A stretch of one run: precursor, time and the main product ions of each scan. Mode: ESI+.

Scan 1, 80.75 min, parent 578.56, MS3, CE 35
ms2 = [(503.762,249),(321.298,129),(293.335,66),(265.220,1000),(251.139,97),(248.238,56),(247.088,385),(239.010,209),(237.277,256),(163.343,80)]

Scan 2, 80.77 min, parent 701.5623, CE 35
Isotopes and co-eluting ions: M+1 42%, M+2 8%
ms2 = [(684.380,25),(683.541,184),(682.517,132),(666.460,27),(566.879,23),(385.832,24),(365.299,364),(364.340,1000),(338.358,108),(337.201,144)]

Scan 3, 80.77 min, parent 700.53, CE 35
ms2 = [(683.360,77),(682.517,120),(681.666,48),(665.583,26),(575.496,51),(558.819,22),(390.414,26),(388.442,24),(364.397,1000),(337.287,255)]

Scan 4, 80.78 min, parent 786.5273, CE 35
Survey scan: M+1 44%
ms2 = [(776.849,21),(775.078,19),(746.896,20),(743.718,14),(697.601,14),(688.687,72),(680.378,19),(601.493,1000),(506.214,17)]

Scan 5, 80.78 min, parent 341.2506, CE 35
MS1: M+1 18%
ms2 = [(323.350,1000),(305.221,51),(299.109,14),(205.194,14),(203.138,14),(169.059,14),(161.083,26),(148.979,22),(135.093,13)]

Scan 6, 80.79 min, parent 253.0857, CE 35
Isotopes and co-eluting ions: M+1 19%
ms2 = [(237.742,686),(235.264,990),(225.022,339),(207.147,115),(197.232,120),(167.140,117),(158.883,145),(150.938,1000),(141.073,108),(122.995,135)]

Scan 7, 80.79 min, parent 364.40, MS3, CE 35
ms2 = [(266.374,1000)]

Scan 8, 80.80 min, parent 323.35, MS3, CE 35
ms2 = [(305.248,1000),(287.307,115),(267.393,106),(247.401,299),(245.225,97),(225.080,82),(197.034,124),(169.164,174),(149.137,73),(135.181,145)]

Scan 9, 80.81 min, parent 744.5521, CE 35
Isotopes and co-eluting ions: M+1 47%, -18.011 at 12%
ms2 = [(727.352,11),(604.531,1000),(603.562,206)]

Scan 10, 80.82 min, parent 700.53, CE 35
ms2 = [(683.384,64),(682.549,109),(670.867,20),(579.133,18),(575.494,37),(559.493,21),(390.145,24),(364.339,1000),(362.216,30),(337.229,220)]

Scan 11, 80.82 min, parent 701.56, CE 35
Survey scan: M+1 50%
ms2 = [(687.777,36),(683.657,171),(682.910,97),(629.553,44),(576.518,44),(388.312,53),(364.410,1000),(363.802,141),(338.333,131),(337.288,120)]

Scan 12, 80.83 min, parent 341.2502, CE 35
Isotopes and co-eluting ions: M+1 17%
ms2 = [(323.266,1000),(283.312,12),(247.216,39),(217.177,11),(183.045,11),(173.053,18),(161.062,19),(134.898,13),(121.023,11),(109.006,15)]

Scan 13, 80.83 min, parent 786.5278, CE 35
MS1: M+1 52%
ms2 = [(769.254,21),(768.083,45),(764.071,24),(762.974,25),(749.220,16),(746.939,90),(742.200,26),(647.053,20),(601.684,1000),(601.037,205)]

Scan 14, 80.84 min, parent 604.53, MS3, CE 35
ms2 = [(530.748,403),(512.733,335),(339.436,342),(322.501,485),(321.287,1000),(285.638,374),(266.253,905),(265.238,333),(247.360,360),(194.301,225)]

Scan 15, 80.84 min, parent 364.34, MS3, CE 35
ms2 = [(266.334,1000)]

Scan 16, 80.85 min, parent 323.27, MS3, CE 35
ms2 = [(305.285,1000),(287.206,224),(281.033,239),(267.444,187),(247.204,608),(245.231,309),(197.069,245),(182.953,149),(169.059,527),(149.139,293)]

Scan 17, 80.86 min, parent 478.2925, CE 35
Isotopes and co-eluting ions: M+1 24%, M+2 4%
ms2 = [(460.327,1000),(417.168,57),(337.294,831),(245.230,22)]

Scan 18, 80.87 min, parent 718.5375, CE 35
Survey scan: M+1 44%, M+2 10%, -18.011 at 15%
ms2 = [(577.504,1000)]

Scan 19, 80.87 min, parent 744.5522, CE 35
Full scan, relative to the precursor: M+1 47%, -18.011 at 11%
ms2 = [(604.598,1000),(603.877,329),(421.228,11)]

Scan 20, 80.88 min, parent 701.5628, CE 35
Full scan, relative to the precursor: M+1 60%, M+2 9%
ms2 = [(684.432,65),(683.643,259),(683.025,137),(651.202,57),(576.487,59),(560.540,55),(365.340,558),(364.234,1000),(338.370,68),(337.308,144)]

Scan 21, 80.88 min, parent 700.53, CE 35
ms2 = [(683.373,44),(682.435,61),(670.893,16),(663.905,21),(640.448,16),(575.587,41),(397.321,20),(390.379,18),(364.409,1000),(337.353,182)]

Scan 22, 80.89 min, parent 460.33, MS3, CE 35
ms2 = [(442.394,133),(417.210,582),(361.303,77),(306.226,329),(293.249,99),(277.301,97),(263.216,1000),(259.135,73),(245.316,359),(154.925,82)]

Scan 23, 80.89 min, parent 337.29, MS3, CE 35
ms2 = [(263.221,924),(245.234,871),(177.132,624),(174.968,597),(160.877,511),(151.024,618),(147.134,1000),(135.120,947),(120.979,682),(109.062,569)]

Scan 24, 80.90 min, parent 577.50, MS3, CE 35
ms2 = [(503.589,228),(397.819,159),(321.509,183),(313.525,104),(265.414,1000),(264.785,148),(247.320,242),(239.090,363),(237.064,165),(167.302,105)]

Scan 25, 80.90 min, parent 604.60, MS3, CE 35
ms2 = [(548.841,67),(530.377,261),(340.345,138),(339.669,149),(322.561,69),(321.306,193),(266.270,479),(265.444,1000),(248.191,162),(247.323,149)]

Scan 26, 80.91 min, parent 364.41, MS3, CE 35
ms2 = [(284.040,21),(266.406,1000),(240.137,10),(202.701,17)]

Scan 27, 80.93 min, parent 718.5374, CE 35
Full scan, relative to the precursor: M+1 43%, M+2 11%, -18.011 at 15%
ms2 = [(577.560,1000)]

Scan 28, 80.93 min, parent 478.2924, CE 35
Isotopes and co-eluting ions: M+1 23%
ms2 = [(460.225,1000),(417.151,68),(337.376,796),(306.313,39),(263.220,28)]

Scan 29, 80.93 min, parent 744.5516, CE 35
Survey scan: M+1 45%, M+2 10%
ms2 = [(727.304,19),(603.577,1000),(602.971,92)]

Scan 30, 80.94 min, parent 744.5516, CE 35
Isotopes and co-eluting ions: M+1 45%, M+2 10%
ms2 = [(727.712,26),(604.570,1000),(603.691,174)]

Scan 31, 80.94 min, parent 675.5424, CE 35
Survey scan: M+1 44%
ms2 = [(657.729,1000),(657.068,739),(640.057,147),(631.683,133),(622.356,172),(593.521,148),(587.542,143),(575.607,214),(551.404,167),(463.306,148)]

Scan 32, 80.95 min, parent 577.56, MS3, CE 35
ms2 = [(503.500,88),(321.448,167),(313.315,142),(311.860,59),(292.987,105),(265.312,1000),(247.184,233),(239.098,643),(237.324,271),(219.523,124)]

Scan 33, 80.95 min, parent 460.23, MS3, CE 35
ms2 = [(442.183,93),(424.426,86),(417.235,822),(337.370,60),(306.429,281),(289.242,85),(277.037,57),(263.181,1000),(245.198,407),(173.420,57)]

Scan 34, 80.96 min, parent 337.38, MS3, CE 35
ms2 = [(319.246,1000),(263.119,529),(213.326,311),(177.102,278),(175.030,510),(163.019,404),(149.059,255),(147.178,323),(123.041,271),(108.894,258)]

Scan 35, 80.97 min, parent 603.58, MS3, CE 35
ms2 = [(547.777,131),(529.417,318),(525.741,115),(511.657,113),(339.386,256),(321.336,265),(265.365,1000),(247.384,564),(191.320,86),(177.030,83)]

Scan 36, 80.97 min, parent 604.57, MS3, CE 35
ms2 = [(548.472,136),(532.931,165),(417.505,116),(343.464,181),(340.434,365),(339.378,1000),(337.420,195),(321.319,165),(266.313,243),(265.313,741)]

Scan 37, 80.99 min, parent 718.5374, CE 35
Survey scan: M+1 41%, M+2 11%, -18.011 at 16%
ms2 = [(577.580,1000),(575.733,11)]

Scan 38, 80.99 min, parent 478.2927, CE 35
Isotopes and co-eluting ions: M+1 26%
ms2 = [(460.216,1000),(417.266,32),(337.357,804),(263.222,34),(245.230,14)]

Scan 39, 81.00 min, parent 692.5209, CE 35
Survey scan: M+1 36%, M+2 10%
ms2 = [(674.226,14),(659.852,11),(551.492,1000)]

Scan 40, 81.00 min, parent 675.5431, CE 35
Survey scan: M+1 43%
ms2 = [(658.343,71),(657.578,1000),(654.990,257),(611.698,296),(549.296,51),(545.586,88),(502.382,252),(385.058,77)]

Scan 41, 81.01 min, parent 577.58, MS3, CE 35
ms2 = [(503.900,60),(325.550,92),(321.224,108),(303.684,95),(303.026,73),(267.253,93),(265.206,1000),(247.177,120),(239.191,502),(237.188,113)]

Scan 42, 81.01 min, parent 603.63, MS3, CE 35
ms2 = [(529.610,136),(417.337,81),(339.680,127),(337.348,42),(321.273,109),(279.243,42),(275.307,49),(265.368,1000),(263.452,45),(247.247,168)]

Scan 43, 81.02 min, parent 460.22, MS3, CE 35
ms2 = [(360.766,277),(348.282,268),(263.287,1000),(173.019,404)]

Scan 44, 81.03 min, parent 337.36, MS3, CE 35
ms2 = [(263.354,926),(245.248,903),(205.102,403),(179.093,390),(175.027,408),(173.283,386),(165.131,501),(147.088,1000),(133.030,506),(119.167,597)]

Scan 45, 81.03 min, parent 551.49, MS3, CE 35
ms2 = [(323.340,74),(297.600,55),(267.396,100),(239.603,87),(238.920,1000),(237.412,121),(221.124,260),(211.222,398),(202.180,68),(165.185,193)]

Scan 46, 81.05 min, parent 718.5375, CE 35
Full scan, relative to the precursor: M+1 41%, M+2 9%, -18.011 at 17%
ms2 = [(701.577,20),(578.602,770),(577.518,1000)]

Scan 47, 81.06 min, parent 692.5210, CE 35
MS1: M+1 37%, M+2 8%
ms2 = [(673.753,11),(551.478,1000)]

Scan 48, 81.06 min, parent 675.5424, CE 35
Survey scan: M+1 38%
ms2 = [(657.556,1000),(656.148,80),(617.453,56),(604.377,61),(598.154,260),(593.399,58),(510.588,75),(392.346,129),(375.202,92),(352.093,93)]

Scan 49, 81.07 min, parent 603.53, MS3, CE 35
ms2 = [(585.487,53),(529.534,78),(339.327,531),(323.331,60),(321.492,82),(285.530,50),(265.174,1000),(247.155,199),(189.185,36),(187.396,72)]

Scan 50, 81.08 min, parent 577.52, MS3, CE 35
ms2 = [(521.587,124),(503.683,259),(321.353,281),(295.336,137),(265.453,711),(264.851,363),(247.247,700),(239.067,1000),(237.199,217),(177.070,179)]

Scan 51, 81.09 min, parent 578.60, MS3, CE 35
ms2 = [(333.680,162),(323.451,263),(321.532,243),(311.465,227),(284.312,132),(266.307,466),(265.092,817),(240.221,232),(239.214,1000),(177.258,163)]

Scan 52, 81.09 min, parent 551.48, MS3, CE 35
ms2 = [(313.237,79),(295.224,63),(266.705,203),(241.215,63),(239.113,1000),(211.303,179),(192.726,139)]

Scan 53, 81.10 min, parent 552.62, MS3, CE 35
ms2 = [(443.141,113),(298.212,285),(267.316,555),(240.050,1000),(238.895,543),(211.363,161),(193.287,308),(180.460,190)]

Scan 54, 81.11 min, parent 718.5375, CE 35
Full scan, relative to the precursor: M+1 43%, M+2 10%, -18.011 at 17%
ms2 = [(578.522,521),(577.549,1000)]

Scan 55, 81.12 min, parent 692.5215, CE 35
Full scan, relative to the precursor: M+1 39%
ms2 = [(674.983,11),(647.809,11),(551.509,1000)]

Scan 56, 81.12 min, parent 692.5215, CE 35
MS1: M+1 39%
ms2 = [(675.660,19),(649.492,18),(644.722,48),(633.661,23),(620.533,20),(603.713,18),(589.689,23),(552.542,1000),(551.503,355),(449.322,15)]

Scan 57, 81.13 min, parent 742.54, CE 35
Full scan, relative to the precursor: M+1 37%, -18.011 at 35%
ms2 = [(720.373,19),(707.765,12),(699.481,23),(601.539,1000),(562.887,11),(462.350,12),(397.353,25),(369.295,34),(244.069,12)]

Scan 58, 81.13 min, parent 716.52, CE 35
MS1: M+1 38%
ms2 = [(707.487,35),(699.278,35),(698.569,70),(673.450,17),(591.271,22),(575.528,1000),(545.577,22),(454.186,71),(407.109,39),(251.192,24)]

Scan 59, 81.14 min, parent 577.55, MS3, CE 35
ms2 = [(503.606,297),(419.616,139),(321.295,321),(297.627,115),(265.253,1000),(249.048,120),(247.413,532),(239.151,270),(237.795,169),(219.262,144)]

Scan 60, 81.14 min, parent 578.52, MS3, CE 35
ms2 = [(322.655,95),(321.467,161),(297.477,190),(276.491,291),(266.141,187),(265.315,1000),(247.150,207),(240.346,91),(239.104,301),(189.070,111)]

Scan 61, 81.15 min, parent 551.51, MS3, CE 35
ms2 = [(455.098,390),(297.595,673),(253.214,318),(249.039,173),(239.170,1000),(211.058,229),(179.180,661)]

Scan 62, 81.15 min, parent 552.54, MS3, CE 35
ms2 = [(325.546,297),(239.975,369),(211.278,1000)]

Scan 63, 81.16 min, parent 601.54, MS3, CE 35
ms2 = [(597.346,218),(341.549,737),(339.268,1000),(337.450,349),(335.330,237),(327.186,131),(285.489,545),(265.137,164),(261.305,328),(245.559,203)]

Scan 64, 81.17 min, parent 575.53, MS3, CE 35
ms2 = [(501.875,303),(339.486,720),(323.302,1000),(313.536,365),(265.615,699),(264.932,262)]

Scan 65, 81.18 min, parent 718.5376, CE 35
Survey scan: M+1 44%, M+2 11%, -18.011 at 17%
ms2 = [(578.659,806),(577.549,1000)]

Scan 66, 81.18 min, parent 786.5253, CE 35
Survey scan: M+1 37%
ms2 = [(748.600,25),(747.028,27),(744.125,18),(688.432,18),(638.523,26),(623.224,18),(601.631,1000),(536.599,15),(487.666,20),(251.012,22)]

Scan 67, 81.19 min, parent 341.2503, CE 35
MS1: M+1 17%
ms2 = [(323.334,1000),(305.340,21),(299.138,25),(231.094,16),(217.093,12),(211.052,16),(161.205,15),(149.081,14),(123.033,16),(107.123,15)]

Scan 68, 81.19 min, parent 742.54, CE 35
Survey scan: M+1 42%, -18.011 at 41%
ms2 = [(711.094,16),(699.462,31),(610.927,46),(601.528,1000),(595.455,40),(587.426,38),(564.531,22),(496.457,31),(397.294,36),(337.040,24)]

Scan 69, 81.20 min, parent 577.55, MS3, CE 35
ms2 = [(401.771,91),(341.154,271),(321.195,193),(267.365,256),(265.359,1000),(249.465,101),(247.291,68),(239.130,117),(237.422,57),(163.006,110)]

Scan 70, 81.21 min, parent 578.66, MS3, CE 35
ms2 = [(504.531,267),(321.465,128),(313.002,172),(275.624,77),(267.239,161),(266.323,992),(265.382,1000),(247.163,74),(239.119,366),(237.637,81)]

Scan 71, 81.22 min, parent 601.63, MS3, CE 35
ms2 = [(527.600,170),(476.738,220),(319.566,96),(265.231,926),(263.238,1000),(185.149,254)]

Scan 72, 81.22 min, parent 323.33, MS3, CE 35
ms2 = [(305.243,1000),(287.293,151),(267.264,131),(253.100,177),(247.276,417),(245.191,230),(183.010,224),(171.082,148),(148.935,156),(121.167,144)]

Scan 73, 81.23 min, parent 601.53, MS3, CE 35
ms2 = [(527.499,730),(341.360,513),(339.439,1000),(263.098,492),(261.418,545),(247.462,850),(245.347,543),(241.488,460),(235.180,327),(189.143,395)]

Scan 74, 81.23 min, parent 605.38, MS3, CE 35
ms2 = [(341.268,887),(296.856,432),(267.228,1000)]

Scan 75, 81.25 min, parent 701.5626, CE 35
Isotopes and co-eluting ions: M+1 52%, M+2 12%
ms2 = [(684.575,42),(683.668,353),(683.026,122),(576.536,61),(539.362,69),(365.388,626),(364.303,1000),(362.383,139),(267.079,43),(266.196,81)]

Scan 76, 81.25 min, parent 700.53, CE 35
ms2 = [(683.314,69),(682.437,108),(665.568,27),(650.361,16),(575.577,26),(559.429,47),(436.369,15),(364.372,1000),(362.388,70),(337.247,228)]

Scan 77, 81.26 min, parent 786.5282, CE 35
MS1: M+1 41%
ms2 = [(747.263,15),(737.494,13),(730.908,37),(697.136,15),(674.559,47),(645.688,18),(601.620,1000),(600.903,50),(522.211,35),(508.689,31)]

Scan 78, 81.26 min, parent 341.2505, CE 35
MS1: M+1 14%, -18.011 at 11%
ms2 = [(323.340,1000),(305.296,49),(247.154,50),(230.979,13),(217.079,12),(211.146,13),(205.212,30),(203.208,13),(175.115,12),(160.997,19)]

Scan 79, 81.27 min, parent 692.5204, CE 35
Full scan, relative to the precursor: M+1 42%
ms2 = [(675.498,10),(658.656,25),(595.325,11),(589.432,16),(552.563,1000),(551.513,417),(508.498,12),(419.160,24),(379.852,10)]

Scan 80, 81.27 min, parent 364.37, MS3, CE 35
ms2 = [(266.360,1000)]

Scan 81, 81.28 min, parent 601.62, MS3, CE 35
ms2 = [(587.081,196),(528.043,534),(453.628,950),(292.012,539),(265.548,834),(263.467,1000),(199.484,791)]

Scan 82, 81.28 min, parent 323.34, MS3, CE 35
ms2 = [(305.225,1000),(287.451,206),(247.298,412),(245.193,393),(239.162,127),(197.151,191),(183.160,231),(178.969,177),(167.106,151),(135.086,223)]

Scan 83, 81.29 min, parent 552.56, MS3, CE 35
ms2 = [(372.433,1000),(282.238,280),(267.112,368),(238.964,672),(211.311,549)]

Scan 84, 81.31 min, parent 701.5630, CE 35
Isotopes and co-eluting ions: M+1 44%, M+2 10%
ms2 = [(684.252,95),(683.588,174),(682.784,96),(666.379,76),(615.105,43),(553.293,45),(365.264,395),(364.272,1000),(338.283,156),(337.286,217)]

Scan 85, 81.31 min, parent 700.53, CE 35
ms2 = [(682.938,76),(682.295,117),(669.614,36),(575.316,41),(515.352,53),(374.322,64),(364.402,1000),(362.269,60),(337.381,266),(243.200,30)]

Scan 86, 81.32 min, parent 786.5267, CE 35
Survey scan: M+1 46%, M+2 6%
ms2 = [(752.443,36),(747.373,30),(707.042,34),(699.989,26),(682.460,18),(601.645,1000),(499.680,48),(380.681,20),(241.756,43)]

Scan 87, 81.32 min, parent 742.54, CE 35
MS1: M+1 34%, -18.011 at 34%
ms2 = [(724.775,13),(694.453,16),(671.229,19),(643.648,15),(601.618,1000),(595.374,55),(593.294,18),(589.518,23),(521.569,15),(496.330,30)]

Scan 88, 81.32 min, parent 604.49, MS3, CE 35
ms2 = [(512.682,193),(480.245,1000),(265.369,498),(247.242,883),(177.160,204)]

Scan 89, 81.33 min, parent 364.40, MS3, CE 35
ms2 = [(266.416,1000)]

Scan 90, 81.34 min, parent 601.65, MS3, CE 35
ms2 = [(527.818,1000),(527.070,356),(341.387,455),(337.303,165),(321.259,549),(319.226,752),(265.182,710),(263.124,269),(185.067,182)]

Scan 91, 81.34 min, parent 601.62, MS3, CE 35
ms2 = [(527.856,671),(383.120,382),(339.165,763),(337.393,677),(323.609,811),(275.207,542),(271.306,372),(265.058,771),(263.133,1000),(243.466,829)]

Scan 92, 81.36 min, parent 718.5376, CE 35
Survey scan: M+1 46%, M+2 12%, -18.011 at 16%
ms2 = [(577.487,1000)]

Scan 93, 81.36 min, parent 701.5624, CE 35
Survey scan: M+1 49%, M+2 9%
ms2 = [(684.454,62),(683.426,273),(682.463,167),(575.923,48),(365.345,629),(364.338,1000),(363.733,77),(338.292,55),(337.273,355),(266.214,91)]

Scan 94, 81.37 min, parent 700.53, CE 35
ms2 = [(683.438,54),(682.632,81),(575.777,40),(441.114,20),(390.218,53),(388.034,37),(364.341,1000),(346.728,23),(337.401,83),(278.937,22)]

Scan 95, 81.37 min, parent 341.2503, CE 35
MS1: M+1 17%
ms2 = [(323.264,1000),(305.260,29),(295.125,18),(247.294,17),(245.026,24),(231.126,18),(217.184,16),(211.003,17),(135.130,29),(121.082,23)]

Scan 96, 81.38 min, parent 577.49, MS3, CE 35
ms2 = [(503.683,322),(339.261,108),(321.277,290),(313.148,126),(267.294,232),(265.291,1000),(249.150,95),(247.337,569),(239.120,662),(237.299,296)]

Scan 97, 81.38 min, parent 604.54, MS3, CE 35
ms2 = [(530.504,133),(512.661,155),(498.148,63),(340.247,63),(339.349,579),(321.307,330),(266.375,223),(265.458,1000),(251.403,82),(247.279,522)]

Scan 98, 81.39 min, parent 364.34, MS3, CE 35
ms2 = [(266.299,1000),(123.686,12)]

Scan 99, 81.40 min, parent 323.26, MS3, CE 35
ms2 = [(305.322,1000),(295.434,157),(287.230,194),(247.359,473),(245.196,259),(212.949,127),(183.010,226),(169.028,121),(149.061,219),(135.040,165)]

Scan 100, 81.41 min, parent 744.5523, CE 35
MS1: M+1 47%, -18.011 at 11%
ms2 = [(603.591,1000)]

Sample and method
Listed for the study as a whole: food metagenome, blank sample
Acquired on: LTQ-FT (Thermo Fisher Scientific)
Sample: organism: food metagenome; food: Cheeses (processed)
Study: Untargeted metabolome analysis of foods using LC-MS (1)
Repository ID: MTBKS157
